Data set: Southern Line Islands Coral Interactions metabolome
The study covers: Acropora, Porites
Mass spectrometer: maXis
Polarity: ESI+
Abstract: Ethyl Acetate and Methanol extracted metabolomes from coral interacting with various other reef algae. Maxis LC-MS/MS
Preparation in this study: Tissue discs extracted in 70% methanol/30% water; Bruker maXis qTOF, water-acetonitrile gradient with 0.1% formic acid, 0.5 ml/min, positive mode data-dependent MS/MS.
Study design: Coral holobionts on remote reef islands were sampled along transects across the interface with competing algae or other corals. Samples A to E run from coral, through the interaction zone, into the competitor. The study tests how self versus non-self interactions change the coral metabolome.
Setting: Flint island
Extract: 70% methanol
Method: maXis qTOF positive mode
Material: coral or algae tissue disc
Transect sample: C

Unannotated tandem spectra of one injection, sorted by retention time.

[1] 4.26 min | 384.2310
382.195 | 123; 343.952 | 103; 337.091 | 107; 334.086 | 145; 331.922 | 125; 328.850 | 132; 311.858 | 110; 275.101 | 103; 205.131 | 999; 203.118 | 103; 178.118 | 165; 177.111 | 103; 175.956 | 103; 156.137 | 156; 133.087 | 273; 124.078 | 123; 87.042 | 101; 61.975 | 116

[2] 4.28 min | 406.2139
406.217 | 999; 403.688 | 62; 403.269 | 72; 403.217 | 76; 370.921 | 70; 363.347 | 72; 361.214 | 77; 347.253 | 63; 337.895 | 65; 334.873 | 61; 318.920 | 70; 311.162 | 62; 221.117 | 77; 177.109 | 65; 146.093 | 69; 144.076 | 62; 133.086 | 135; 124.076 | 61

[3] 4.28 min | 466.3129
413.290 | 407; 412.284 | 999; 404.353 | 504; 401.827 | 442; 389.845 | 416; 368.888 | 398; 368.365 | 469; 359.182 | 398; 357.878 | 451; 346.871 | 486; 319.233 | 389; 293.234 | 477; 229.160 | 442; 213.165 | 451; 209.108 | 380; 206.792 | 424; 158.079 | 460; 147.115 | 416

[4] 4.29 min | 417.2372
414.304 | 656; 375.852 | 656; 344.875 | 656; 341.373 | 640; 305.246 | 671; 304.156 | 702; 291.094 | 578; 259.130 | 656; 254.143 | 718; 221.161 | 827; 178.117 | 734; 177.112 | 859; 166.094 | 999; 159.001 | 609; 155.095 | 796; 144.079 | 562; 135.087 | 640; 134.083 | 578

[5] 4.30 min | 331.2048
331.206 | 999; 329.196 | 148; 317.277 | 24; 273.166 | 182; 240.169 | 167; 232.101 | 115; 229.084 | 148; 222.899 | 167; 199.889 | 158; 198.891 | 210; 191.035 | 186; 166.083 | 244; 149.093 | 201; 149.055 | 220; 99.136 | 24

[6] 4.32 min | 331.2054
331.205 | 999; 327.235 | 160; 307.731 | 177; 306.883 | 189; 273.107 | 180; 252.900 | 193; 214.123 | 185; 209.941 | 156; 204.876 | 205; 202.917 | 165; 201.048 | 160; 194.906 | 156; 189.021 | 169; 176.069 | 177; 173.976 | 156; 140.145 | 165; 134.951 | 169; 65.048 | 225

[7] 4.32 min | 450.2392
450.242 | 999; 448.737 | 70; 447.729 | 118; 447.222 | 73; 431.871 | 75; 388.898 | 67; 373.332 | 62; 344.325 | 63; 325.850 | 60; 318.210 | 63; 295.135 | 75; 266.902 | 68; 205.137 | 60; 177.106 | 60; 166.094 | 66; 144.075 | 135; 133.086 | 105; 122.067 | 79

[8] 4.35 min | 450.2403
450.242 | 999; 439.315 | 78; 416.840 | 70; 378.868 | 75; 360.337 | 64; 348.872 | 66; 328.879 | 69; 324.060 | 75; 312.973 | 61; 287.931 | 79; 287.904 | 76; 259.095 | 63; 239.978 | 76; 197.124 | 64; 191.969 | 73; 177.114 | 96; 134.062 | 76; 133.082 | 69

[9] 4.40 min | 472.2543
472.254 | 999; 469.745 | 417; 462.804 | 466; 415.183 | 437; 399.827 | 562; 397.681 | 504; 381.398 | 504; 364.851 | 388; 347.160 | 427; 304.746 | 407; 300.839 | 398; 289.141 | 427; 284.080 | 524; 178.106 | 456; 177.119 | 456; 133.081 | 437; 103.041 | 495; 102.067 | 601

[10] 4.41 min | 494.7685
493.252 | 845; 475.930 | 630; 455.170 | 645; 448.929 | 922; 448.507 | 999; 448.402 | 707; 439.811 | 630; 418.312 | 630; 402.849 | 645; 397.863 | 753; 380.823 | 768; 366.152 | 707; 341.965 | 630; 188.100 | 615; 167.096 | 599; 146.093 | 707; 144.076 | 676; 133.089 | 615

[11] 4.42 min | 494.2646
492.362 | 874; 492.287 | 856; 491.770 | 820; 491.025 | 749; 464.047 | 928; 414.344 | 785; 389.192 | 678; 374.892 | 749; 363.248 | 749; 346.963 | 802; 288.924 | 767; 270.197 | 696; 265.895 | 731; 263.095 | 731; 189.100 | 999; 175.096 | 785; 166.094 | 892; 133.083 | 946

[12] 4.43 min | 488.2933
488.299 | 999; 446.877 | 346; 430.847 | 435; 428.845 | 387; 412.842 | 387; 411.836 | 354; 410.944 | 330; 377.157 | 379; 369.045 | 322; 368.889 | 282; 343.148 | 282; 340.223 | 322; 332.867 | 282; 308.870 | 290; 247.056 | 306; 233.075 | 322; 178.109 | 419; 151.083 | 435

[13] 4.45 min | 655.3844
655.383 | 999; 653.376 | 180; 641.263 | 153; 640.240 | 235; 594.748 | 158; 570.212 | 306; 560.783 | 164; 522.834 | 246; 515.759 | 202; 505.822 | 202; 483.235 | 235; 475.331 | 147; 466.790 | 306; 365.178 | 207; 347.189 | 191; 304.888 | 262; 209.117 | 246; 203.147 | 197

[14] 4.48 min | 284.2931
282.151 | 421; 228.052 | 421; 216.947 | 452; 214.951 | 389; 199.133 | 431; 199.026 | 505; 198.131 | 662; 189.920 | 400; 184.974 | 442; 176.881 | 379; 164.916 | 999; 150.922 | 558; 150.094 | 652; 146.999 | 442; 122.071 | 400; 116.975 | 379; 114.133 | 431; 97.029 | 410

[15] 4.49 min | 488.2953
488.294 | 999; 428.852 | 155; 414.291 | 202; 413.263 | 160; 407.023 | 169; 392.845 | 183; 372.402 | 169; 368.886 | 399; 361.274 | 164; 350.863 | 178; 337.124 | 197; 322.124 | 174; 314.856 | 178; 296.748 | 235; 295.269 | 174; 283.195 | 230; 268.919 | 281; 215.033 | 169

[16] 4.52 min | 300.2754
275.206 | 270; 270.855 | 270; 264.243 | 467; 263.746 | 388; 260.911 | 302; 258.073 | 296; 240.080 | 401; 235.174 | 270; 227.178 | 283; 219.030 | 302; 214.884 | 296; 212.916 | 296; 208.174 | 355; 193.046 | 263; 172.077 | 263; 157.991 | 322; 143.037 | 276; 140.144 | 999

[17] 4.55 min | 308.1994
308.196 | 437; 306.172 | 122; 303.108 | 203; 292.127 | 135; 268.921 | 220; 247.050 | 189; 238.159 | 140; 226.040 | 198; 218.900 | 230; 212.136 | 117; 211.134 | 189; 210.126 | 999; 199.150 | 149; 195.103 | 185; 177.875 | 153; 164.916 | 140; 145.845 | 248; 113.016 | 211

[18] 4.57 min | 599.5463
599.553 | 999; 597.341 | 431; 561.184 | 526; 511.248 | 599; 504.274 | 463; 491.801 | 421; 474.992 | 358; 474.867 | 400; 469.012 | 515; 468.822 | 389; 448.874 | 347; 440.053 | 347; 390.344 | 421; 287.151 | 421; 251.124 | 358; 242.153 | 358; 140.140 | 515; 133.082 | 484

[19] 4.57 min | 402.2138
400.687 | 879; 389.864 | 859; 359.242 | 719; 355.066 | 959; 353.358 | 899; 321.870 | 759; 307.347 | 739; 301.907 | 799; 300.283 | 819; 273.252 | 779; 263.887 | 899; 260.930 | 779; 258.089 | 739; 232.092 | 979; 210.114 | 979; 177.153 | 779; 142.131 | 739; 124.073 | 999

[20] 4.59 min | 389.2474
389.246 | 999; 373.205 | 144; 346.896 | 147; 333.177 | 174; 311.211 | 134; 308.894 | 157; 306.980 | 138; 280.171 | 141; 276.114 | 147; 273.170 | 151; 260.200 | 147; 256.097 | 141; 225.032 | 177; 205.127 | 157; 177.085 | 170; 174.012 | 138; 151.110 | 180; 149.019 | 249

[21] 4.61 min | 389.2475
389.251 | 999; 387.235 | 128; 371.216 | 114; 353.856 | 108; 337.350 | 114; 335.182 | 134; 300.894 | 117; 300.773 | 148; 244.177 | 151; 225.139 | 157; 225.092 | 105; 206.136 | 122; 205.141 | 122; 185.036 | 122; 179.117 | 137; 178.127 | 120; 149.040 | 114; 149.020 | 114

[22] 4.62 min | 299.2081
296.923 | 438; 266.945 | 461; 254.189 | 999; 240.183 | 423; 213.144 | 569; 213.119 | 315; 212.147 | 400; 199.133 | 861; 198.124 | 892; 195.034 | 377; 187.099 | 369; 186.120 | 330; 185.960 | 354; 185.119 | 484; 184.109 | 861; 166.081 | 361; 133.100 | 338; 120.080 | 315

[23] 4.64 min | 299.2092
299.213 | 706; 272.049 | 376; 253.106 | 367; 227.950 | 403; 227.119 | 440; 226.144 | 385; 224.901 | 550; 224.140 | 376; 222.935 | 431; 215.906 | 467; 208.102 | 422; 185.119 | 999; 184.118 | 385; 166.055 | 376; 160.113 | 376; 136.975 | 422; 135.903 | 403; 119.031 | 449

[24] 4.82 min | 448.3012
448.300 | 723; 395.377 | 892; 370.234 | 723; 363.855 | 723; 336.013 | 808; 335.852 | 723; 333.976 | 914; 333.366 | 765; 319.154 | 892; 312.835 | 786; 269.281 | 701; 214.913 | 744; 204.884 | 999; 201.166 | 850; 198.120 | 744; 195.097 | 935; 186.134 | 999; 116.006 | 892

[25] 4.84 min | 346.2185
306.859 | 328; 290.900 | 431; 287.127 | 408; 286.191 | 344; 255.048 | 352; 254.193 | 352; 248.099 | 328; 241.890 | 336; 231.140 | 464; 230.140 | 999; 174.074 | 895; 161.114 | 408; 158.120 | 384; 143.084 | 328; 141.993 | 360; 132.062 | 360; 123.082 | 448; 116.074 | 607

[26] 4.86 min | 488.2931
488.296 | 999; 485.801 | 236; 471.295 | 128; 470.306 | 115; 430.847 | 113; 414.297 | 105; 413.271 | 195; 413.052 | 110; 412.288 | 110; 411.848 | 120; 402.083 | 110; 396.867 | 166; 379.829 | 118; 346.396 | 115; 323.243 | 113; 315.153 | 105; 278.159 | 110; 248.106 | 131

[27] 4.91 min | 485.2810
485.285 | 999; 446.859 | 495; 434.211 | 380; 428.292 | 396; 426.827 | 330; 413.298 | 371; 412.283 | 545; 383.403 | 371; 367.895 | 413; 352.846 | 462; 343.347 | 462; 337.251 | 438; 309.126 | 388; 272.890 | 371; 202.051 | 339; 189.166 | 330; 187.108 | 371; 69.949 | 363

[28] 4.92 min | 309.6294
286.925 | 938; 258.109 | 938; 251.033 | 816; 241.890 | 999; 240.898 | 877; 236.889 | 856; 235.913 | 877; 225.116 | 877; 222.944 | 856; 222.128 | 795; 219.203 | 856; 210.085 | 999; 209.996 | 816; 196.092 | 938; 189.054 | 938; 181.085 | 958; 168.134 | 918; 111.981 | 897

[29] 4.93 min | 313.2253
313.224 | 999; 293.131 | 257; 293.060 | 202; 268.208 | 368; 258.886 | 207; 243.903 | 207; 242.919 | 262; 230.931 | 267; 227.118 | 252; 212.066 | 222; 208.915 | 267; 198.126 | 278; 185.122 | 333; 183.102 | 222; 170.080 | 212; 151.071 | 207; 138.130 | 227; 111.079 | 207

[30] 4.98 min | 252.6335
251.127 | 590; 243.176 | 372; 234.950 | 999; 220.960 | 400; 213.157 | 345; 212.962 | 409; 209.917 | 372; 199.928 | 336; 180.125 | 345; 177.117 | 363; 167.912 | 400; 158.923 | 336; 138.062 | 463; 133.086 | 445; 123.118 | 345; 111.050 | 345; 105.067 | 390; 91.056 | 445

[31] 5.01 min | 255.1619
252.957 | 478; 235.961 | 414; 234.947 | 999; 224.144 | 691; 217.940 | 691; 216.939 | 723; 216.878 | 478; 198.919 | 425; 198.123 | 521; 185.049 | 500; 167.072 | 606; 160.110 | 617; 115.051 | 393; 111.077 | 404; 101.949 | 425; 96.899 | 478; 91.056 | 638; 47.990 | 478

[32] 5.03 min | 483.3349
438.167 | 284; 412.276 | 999; 383.066 | 330; 356.225 | 292; 340.192 | 323; 337.253 | 476; 332.864 | 284; 293.226 | 292; 293.107 | 353; 241.215 | 461; 238.143 | 284; 233.071 | 292; 227.199 | 323; 215.187 | 415; 209.142 | 277; 176.944 | 361; 158.081 | 300; 133.084 | 361

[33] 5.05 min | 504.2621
504.256 | 999; 498.266 | 242; 487.250 | 144; 486.286 | 159; 471.255 | 144; 446.796 | 163; 436.964 | 182; 436.852 | 170; 335.218 | 182; 323.103 | 151; 322.749 | 148; 254.120 | 140; 249.103 | 208; 220.871 | 144; 207.118 | 148; 197.090 | 144; 130.082 | 140; 66.915 | 197

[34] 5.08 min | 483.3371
426.854 | 475; 413.292 | 999; 412.287 | 508; 404.024 | 369; 337.263 | 606; 319.242 | 393; 310.257 | 475; 306.074 | 401; 305.114 | 401; 299.904 | 434; 257.862 | 369; 227.145 | 401; 223.152 | 369; 213.163 | 352; 164.918 | 393; 158.084 | 377; 136.951 | 385; 112.080 | 377

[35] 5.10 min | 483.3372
431.296 | 477; 412.284 | 999; 338.884 | 644; 337.259 | 843; 330.858 | 544; 329.110 | 488; 319.232 | 788; 295.837 | 466; 294.025 | 488; 284.073 | 488; 277.016 | 477; 236.154 | 533; 229.157 | 455; 227.175 | 522; 227.145 | 455; 221.120 | 466; 209.133 | 799; 185.136 | 477

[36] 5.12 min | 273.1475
257.122 | 405; 253.137 | 999; 244.129 | 784; 235.127 | 448; 232.110 | 542; 231.142 | 844; 224.125 | 405; 223.108 | 405; 216.931 | 542; 215.123 | 577; 207.976 | 508; 201.008 | 413; 198.933 | 517; 197.113 | 439; 148.036 | 465; 133.096 | 405; 105.070 | 439; 91.056 | 396

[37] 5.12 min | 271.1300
267.078 | 505; 248.131 | 483; 243.118 | 626; 234.116 | 461; 223.051 | 483; 221.926 | 483; 213.096 | 505; 208.088 | 527; 201.039 | 637; 199.147 | 582; 178.053 | 483; 176.085 | 538; 160.108 | 494; 157.100 | 999; 151.985 | 505; 138.966 | 538; 130.019 | 494; 108.040 | 516

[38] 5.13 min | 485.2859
483.735 | 253; 449.862 | 199; 448.303 | 303; 430.295 | 999; 428.854 | 353; 413.874 | 199; 413.273 | 226; 412.282 | 628; 373.171 | 230; 338.902 | 203; 320.173 | 217; 287.698 | 199; 284.926 | 262; 284.197 | 199; 231.174 | 194; 214.071 | 199; 172.106 | 217; 161.059 | 203

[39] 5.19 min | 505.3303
505.333 | 999; 421.259 | 55; 413.893 | 59; 405.125 | 62; 389.918 | 77; 381.794 | 52; 368.822 | 68; 362.879 | 71; 340.064 | 63; 322.116 | 63; 316.107 | 70; 279.149 | 56; 271.028 | 87; 249.147 | 62; 233.147 | 75; 164.982 | 58; 140.961 | 64; 121.090 | 72

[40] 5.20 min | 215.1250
193.073 | 714; 191.153 | 696; 172.108 | 750; 167.981 | 999; 160.899 | 785; 158.931 | 732; 155.080 | 625; 148.969 | 678; 137.096 | 785; 128.985 | 732; 128.947 | 785; 127.959 | 678; 122.923 | 732; 117.069 | 767; 105.038 | 999; 98.997 | 660; 96.090 | 857; 86.945 | 857

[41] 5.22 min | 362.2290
362.230 | 999; 343.062 | 211; 334.096 | 187; 300.231 | 222; 300.207 | 195; 290.893 | 285; 281.108 | 191; 260.197 | 453; 255.127 | 176; 250.144 | 336; 248.133 | 176; 246.143 | 203; 238.108 | 261; 236.123 | 183; 187.110 | 172; 176.108 | 191; 174.075 | 180; 105.071 | 203

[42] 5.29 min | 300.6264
296.865 | 488; 260.124 | 500; 253.134 | 851; 246.169 | 488; 235.125 | 999; 233.045 | 511; 223.107 | 534; 221.120 | 636; 207.072 | 624; 198.993 | 477; 196.086 | 522; 180.954 | 454; 177.127 | 500; 139.112 | 556; 139.075 | 556; 135.122 | 511; 121.129 | 749; 95.063 | 568

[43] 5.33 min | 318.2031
318.207 | 999; 272.203 | 112; 256.885 | 85; 244.099 | 94; 237.131 | 109; 236.142 | 84; 208.091 | 117; 206.926 | 91; 195.086 | 94; 194.080 | 616; 182.072 | 97; 181.074 | 574; 180.065 | 127; 174.088 | 85; 171.105 | 123; 160.980 | 87; 150.089 | 94; 137.081 | 139

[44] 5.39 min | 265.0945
244.935 | 275; 239.106 | 384; 237.100 | 442; 235.103 | 304; 226.920 | 290; 223.875 | 355; 219.089 | 999; 201.083 | 905; 200.095 | 290; 184.081 | 376; 183.066 | 594; 144.998 | 261; 140.041 | 304; 134.939 | 275; 133.928 | 384; 123.014 | 275; 118.920 | 319; 110.981 | 311

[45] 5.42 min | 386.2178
360.182 | 386; 324.959 | 403; 323.225 | 368; 274.157 | 394; 261.036 | 394; 238.101 | 342; 237.100 | 368; 237.057 | 386; 236.840 | 359; 226.216 | 464; 222.062 | 517; 207.107 | 535; 205.133 | 359; 201.079 | 333; 198.976 | 359; 183.066 | 999; 146.107 | 342; 95.086 | 359

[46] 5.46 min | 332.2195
332.220 | 999; 290.907 | 161; 263.108 | 126; 256.825 | 131; 236.166 | 131; 215.883 | 148; 209.094 | 137; 208.091 | 219; 206.160 | 203; 201.079 | 164; 194.911 | 134; 181.067 | 137; 151.105 | 120; 149.064 | 123; 140.140 | 129; 124.067 | 120; 119.092 | 142; 102.964 | 134

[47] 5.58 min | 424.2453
422.237 | 264; 414.801 | 258; 395.250 | 239; 349.224 | 251; 336.163 | 342; 311.134 | 348; 264.161 | 348; 261.205 | 400; 260.202 | 999; 240.232 | 251; 215.097 | 342; 201.019 | 239; 148.048 | 251; 147.037 | 335; 123.040 | 580; 121.063 | 251; 119.053 | 277; 105.067 | 277

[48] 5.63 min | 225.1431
219.079 | 176; 200.999 | 140; 174.988 | 323; 161.088 | 140; 155.919 | 137; 150.026 | 183; 149.021 | 999; 138.962 | 137; 136.970 | 183; 123.029 | 183; 122.972 | 151; 122.035 | 158; 121.029 | 478; 120.950 | 147; 106.069 | 165; 101.955 | 500; 93.036 | 158; 67.915 | 183

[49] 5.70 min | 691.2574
691.261 | 999; 677.237 | 151; 673.239 | 163; 628.718 | 147; 601.226 | 163; 562.972 | 151; 544.128 | 155; 518.909 | 155; 514.083 | 155; 502.291 | 211; 494.917 | 151; 490.834 | 143; 438.203 | 175; 437.182 | 199; 413.254 | 167; 395.053 | 163; 392.316 | 163; 185.131 | 159

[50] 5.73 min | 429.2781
390.827 | 827; 387.239 | 953; 349.425 | 703; 344.184 | 765; 329.168 | 999; 320.386 | 734; 319.891 | 718; 311.149 | 859; 296.186 | 734; 291.100 | 718; 288.724 | 734; 286.877 | 812; 222.115 | 703; 191.057 | 812; 179.071 | 859; 149.088 | 796; 119.050 | 703; 101.010 | 687

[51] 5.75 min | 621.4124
621.418 | 999; 565.761 | 216; 548.673 | 257; 503.272 | 222; 502.817 | 240; 480.308 | 286; 437.205 | 240; 404.744 | 216; 369.171 | 280; 368.246 | 216; 339.279 | 310; 312.075 | 222; 279.212 | 275; 214.994 | 240; 206.108 | 210; 171.078 | 240; 162.116 | 269; 125.055 | 240

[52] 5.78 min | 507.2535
507.253 | 999; 460.874 | 253; 448.101 | 341; 380.049 | 317; 370.843 | 294; 364.850 | 335; 360.287 | 264; 323.282 | 306; 313.222 | 259; 289.148 | 253; 276.932 | 300; 205.120 | 276; 173.136 | 259; 164.915 | 253; 141.110 | 247; 137.922 | 247; 128.951 | 253; 104.110 | 364

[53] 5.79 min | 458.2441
428.320 | 186; 415.265 | 163; 414.252 | 163; 401.192 | 140; 356.183 | 220; 355.183 | 999; 307.901 | 155; 296.192 | 143; 266.168 | 157; 265.110 | 149; 258.876 | 149; 214.076 | 135; 203.124 | 149; 186.131 | 132; 177.002 | 157; 171.094 | 137; 129.049 | 132; 60.914 | 132

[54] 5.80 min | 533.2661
533.269 | 999; 474.263 | 223; 447.832 | 305; 410.184 | 233; 400.328 | 217; 392.872 | 264; 389.698 | 248; 371.120 | 217; 366.670 | 295; 331.026 | 285; 325.171 | 217; 271.156 | 233; 265.198 | 217; 249.103 | 238; 239.078 | 254; 238.091 | 217; 161.134 | 243; 104.112 | 243

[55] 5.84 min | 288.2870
288.287 | 999; 270.280 | 351; 214.904 | 413; 212.126 | 197; 205.157 | 197; 204.895 | 202; 202.002 | 192; 198.927 | 202; 175.926 | 235; 169.028 | 192; 166.956 | 226; 160.064 | 288; 154.124 | 197; 147.044 | 202; 121.094 | 197; 106.062 | 192; 105.068 | 192; 102.093 | 226

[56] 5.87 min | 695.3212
695.324 | 999; 580.927 | 143; 533.263 | 114; 512.212 | 128; 441.198 | 114; 437.198 | 271; 432.955 | 131; 409.234 | 114; 408.192 | 117; 407.228 | 128; 390.835 | 111; 375.917 | 143; 308.164 | 114; 253.188 | 137; 188.155 | 125; 174.133 | 111; 168.106 | 114; 129.074 | 131

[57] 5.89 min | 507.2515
507.251 | 999; 505.312 | 165; 488.303 | 177; 459.790 | 173; 442.931 | 189; 358.043 | 169; 355.183 | 169; 342.212 | 180; 319.870 | 225; 300.190 | 177; 253.027 | 205; 252.192 | 177; 230.917 | 213; 221.114 | 180; 209.077 | 205; 205.084 | 177; 196.968 | 237; 103.038 | 185

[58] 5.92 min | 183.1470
156.959 | 456; 126.962 | 727; 124.027 | 478; 122.969 | 510; 118.926 | 413; 117.071 | 304; 116.971 | 999; 105.071 | 380; 101.948 | 782; 100.928 | 402

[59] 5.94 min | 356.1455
356.149 | 999; 294.065 | 397; 293.048 | 620; 289.065 | 341; 276.128 | 323; 275.121 | 620; 228.061 | 490; 221.033 | 354; 205.120 | 348; 203.107 | 335; 203.044 | 316; 196.121 | 316; 185.089 | 701; 182.034 | 341; 169.103 | 298; 158.997 | 484; 156.038 | 410; 95.080 | 316

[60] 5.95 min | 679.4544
679.458 | 999; 676.666 | 126; 608.126 | 104; 539.193 | 109; 477.214 | 109; 451.216 | 111; 383.229 | 104; 337.898 | 109; 279.155 | 104; 273.129 | 126; 262.225 | 111; 261.224 | 252; 260.203 | 106; 246.208 | 126; 243.221 | 215; 226.967 | 104; 164.913 | 119; 106.948 | 119

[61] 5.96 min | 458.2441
415.273 | 324; 414.256 | 513; 355.223 | 266; 355.180 | 999; 337.170 | 663; 327.176 | 212; 276.128 | 193; 231.098 | 201; 223.125 | 193; 219.085 | 212; 203.061 | 309; 193.046 | 204; 171.107 | 212; 161.038 | 224; 153.044 | 197; 137.096 | 228; 127.073 | 189; 100.054 | 216

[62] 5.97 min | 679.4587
679.459 | 999; 614.041 | 156; 575.976 | 150; 438.201 | 163; 437.182 | 163; 425.778 | 166; 414.882 | 163; 360.030 | 150; 353.261 | 146; 331.040 | 150; 272.061 | 163; 261.220 | 591; 243.212 | 146; 234.197 | 150; 201.174 | 150; 133.084 | 190; 123.118 | 146; 99.041 | 177

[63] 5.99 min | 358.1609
315.160 | 999; 293.054 | 675; 277.143 | 531; 276.136 | 423; 271.927 | 477; 241.909 | 414; 228.056 | 459; 220.059 | 531; 214.044 | 432; 194.095 | 414; 191.041 | 423; 189.109 | 450; 187.102 | 468; 177.040 | 414; 161.074 | 468; 156.033 | 540; 152.073 | 441; 151.066 | 441

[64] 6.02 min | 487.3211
487.323 | 999; 485.282 | 72; 445.281 | 101; 444.914 | 72; 392.833 | 100; 374.822 | 75; 364.060 | 87; 338.671 | 91; 315.192 | 72; 269.131 | 96; 266.126 | 75; 244.905 | 72; 242.122 | 129; 233.090 | 72; 228.058 | 78; 187.121 | 73; 151.152 | 96; 119.085 | 73

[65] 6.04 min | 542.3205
539.366 | 132; 507.040 | 118; 449.195 | 121; 428.877 | 123; 418.292 | 118; 404.261 | 141; 390.163 | 135; 294.107 | 144; 293.138 | 215; 279.170 | 123; 258.105 | 138; 227.076 | 144; 185.080 | 135; 184.074 | 999; 182.083 | 135; 125.002 | 123; 104.108 | 123; 80.968 | 158

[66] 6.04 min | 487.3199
487.321 | 999; 446.856 | 114; 410.845 | 138; 403.045 | 97; 397.105 | 97; 374.830 | 97; 373.929 | 97; 312.885 | 95; 304.148 | 126; 271.125 | 160; 235.125 | 99; 165.082 | 107; 157.134 | 95; 135.111 | 102; 128.067 | 155; 109.104 | 119; 107.092 | 133; 99.041 | 112

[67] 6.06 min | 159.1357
156.957 | 461; 143.070 | 274; 142.979 | 560; 134.974 | 571; 130.075 | 428; 129.074 | 999; 128.067 | 384; 127.056 | 340; 119.083 | 329; 119.053 | 296; 117.073 | 571; 116.932 | 406; 116.061 | 439; 115.060 | 340; 103.053 | 154; 98.978 | 472; 97.957 | 593; 91.061 | 461

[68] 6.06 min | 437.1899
437.191 | 999; 389.275 | 150; 361.785 | 170; 347.022 | 173; 341.376 | 146; 324.117 | 176; 323.146 | 150; 309.070 | 173; 303.115 | 146; 287.005 | 160; 278.173 | 160; 233.118 | 173; 201.076 | 146; 173.005 | 137; 167.103 | 137; 119.079 | 137; 115.957 | 137; 95.086 | 150

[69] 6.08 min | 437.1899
437.191 | 999; 435.273 | 90; 395.029 | 95; 379.193 | 97; 378.856 | 97; 290.045 | 95; 265.899 | 90; 237.189 | 97; 225.143 | 110; 214.024 | 110; 201.124 | 90; 185.114 | 90; 179.183 | 95; 161.094 | 88; 157.002 | 122; 150.089 | 107; 123.096 | 105; 113.058 | 90

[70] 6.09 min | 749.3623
749.374 | 999; 713.945 | 524; 670.284 | 495; 628.703 | 378; 620.778 | 359; 565.005 | 378; 511.793 | 378; 506.995 | 417; 454.182 | 388; 442.901 | 407; 438.188 | 592; 437.188 | 630; 398.034 | 378; 381.153 | 340; 351.221 | 378; 311.239 | 359; 290.140 | 485; 158.104 | 407

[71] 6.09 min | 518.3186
518.313 | 178; 414.020 | 170; 395.480 | 186; 372.813 | 182; 346.963 | 237; 344.912 | 205; 272.138 | 320; 271.129 | 766; 255.159 | 162; 245.223 | 178; 239.014 | 186; 228.262 | 197; 184.073 | 999; 182.995 | 174; 173.008 | 162; 165.159 | 166; 153.089 | 201; 104.107 | 300

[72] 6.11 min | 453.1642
433.128 | 561; 390.996 | 390; 383.199 | 409; 364.125 | 542; 340.861 | 409; 323.232 | 419; 318.188 | 380; 309.115 | 371; 302.886 | 371; 271.150 | 380; 253.955 | 466; 241.067 | 447; 235.127 | 419; 147.027 | 419; 130.123 | 447; 123.043 | 466; 117.954 | 447; 104.108 | 999

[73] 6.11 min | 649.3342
649.337 | 999; 557.140 | 150; 522.989 | 182; 522.725 | 147; 509.935 | 143; 438.194 | 161; 437.191 | 356; 430.217 | 150; 430.073 | 154; 425.470 | 154; 407.163 | 168; 389.184 | 150; 369.660 | 161; 339.151 | 157; 191.139 | 189; 123.040 | 140; 121.057 | 140; 104.108 | 168

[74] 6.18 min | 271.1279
246.865 | 357; 243.195 | 382; 219.098 | 479; 218.158 | 341; 210.024 | 374; 187.108 | 471; 159.194 | 341; 158.188 | 999; 157.101 | 390; 148.986 | 374; 145.115 | 439; 145.057 | 374; 141.018 | 495; 135.080 | 382; 132.003 | 357; 105.066 | 333; 101.950 | 390; 98.974 | 439
